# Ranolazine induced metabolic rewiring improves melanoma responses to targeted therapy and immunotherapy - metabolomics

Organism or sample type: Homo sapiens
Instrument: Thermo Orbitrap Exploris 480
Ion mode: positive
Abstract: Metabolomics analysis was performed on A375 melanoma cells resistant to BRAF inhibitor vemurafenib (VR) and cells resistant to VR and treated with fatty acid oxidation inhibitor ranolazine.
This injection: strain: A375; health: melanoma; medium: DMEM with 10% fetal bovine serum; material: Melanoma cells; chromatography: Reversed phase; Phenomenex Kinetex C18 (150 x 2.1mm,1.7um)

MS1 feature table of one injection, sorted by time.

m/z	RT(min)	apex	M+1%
145.986	4.24	4.5e4	-
284.286	4.25	4.4e4	-
189.980	4.25	7.3e4	-
162.076	4.25	3.9e4	-
194.118	4.26	3.9e4	-
112.520	4.26	5.0e4	-
155.993	4.26	4.9e4	-
311.222	4.26	4.3e4	-
185.117	4.26	4.1e4	-
94.547	4.27	6.1e4	-
171.102	4.28	5.8e4	-
227.409	4.29	9.4e4	-
201.123	4.29	3.9e4	-
185.116	4.30	4.4e4	-
235.206	4.31	4.5e4	-
155.994	4.32	4.1e4	-
112.520	4.33	4.0e4	-
194.115	4.33	3.6e5	-
183.988	4.33	4.2e4	-
250.612	4.37	4.2e4	-
171.102	4.38	6.3e4	-
194.116	4.39	3.1e5	-
152.070	4.41	4.0e4	-
171.101	4.42	5.8e4	-
88.023	4.42	4.4e4	-
98.014	4.42	4.9e4	-
113.547	4.43	5.1e4	-
185.117	4.43	4.4e4	-
99.014	4.45	1.9e5	-
159.102	4.45	3.9e4	-
88.023	4.46	4.5e4	-
241.607	4.46	4.0e4	-
84.056	4.49	4.6e4	-
154.086	4.49	4.9e4	-
185.117	4.51	4.9e4	-
174.076	4.51	3.9e4	-
99.512	4.52	4.7e5	-
110.522	4.52	1.3e5	-
281.267	4.52	3.9e4	-
171.102	4.52	6.1e4	-
148.953	4.54	4.4e4	-
88.023	4.55	5.8e4	-
227.409	4.56	8.8e4	-
185.117	4.56	4.9e4	-
88.023	4.57	5.0e4	-
99.014	4.58	1.7e5	-
110.522	4.59	1.0e5	-
88.023	4.59	5.1e4	-
403.219	4.59	6.5e4	-
90.008	4.60	1.8e5	-
194.115	4.60	3.7e5	-
88.023	4.63	6.9e4	-
90.008	4.64	1.8e5	-
111.522	4.64	4.3e4	-
171.102	4.65	5.9e4	-
183.988	4.65	4.8e4	-
185.117	4.65	4.5e4	-
88.023	4.66	6.0e4	-
110.522	4.67	9.0e4	-
99.014	4.67	2.0e5	-
83.517	4.68	4.2e4	-
90.008	4.69	1.4e5	-
185.117	4.70	4.5e4	-
403.219	4.70	4.1e4	-
171.102	4.72	6.8e4	-
194.115	4.75	3.5e5	-
171.101	4.75	6.0e4	-
90.008	4.76	1.4e5	-
88.023	4.76	5.5e4	-
185.117	4.76	4.4e4	-
89.008	4.77	4.2e4	-
110.522	4.77	6.3e4	-
171.102	4.78	7.2e4	-
113.547	4.78	4.1e4	-
90.008	4.78	1.5e5	-
88.023	4.78	5.5e4	-
185.117	4.79	4.1e4	-
110.522	4.80	6.9e4	-
88.023	4.80	6.7e4	-
106.992	4.81	4.0e4	-
90.008	4.83	1.5e5	-
88.023	4.83	6.2e4	-
185.117	4.83	4.6e4	-
99.014	4.84	1.6e5	-
94.546	4.85	3.9e4	-
194.115	4.86	3.4e5	-
90.008	4.86	1.4e5	-
88.023	4.89	6.6e4	-
171.101	4.90	5.1e4	-
90.008	4.92	1.5e5	-
88.023	4.93	7.0e4	-
227.411	4.94	7.9e4	-
185.117	4.94	4.6e4	-
171.102	4.95	6.4e4	-
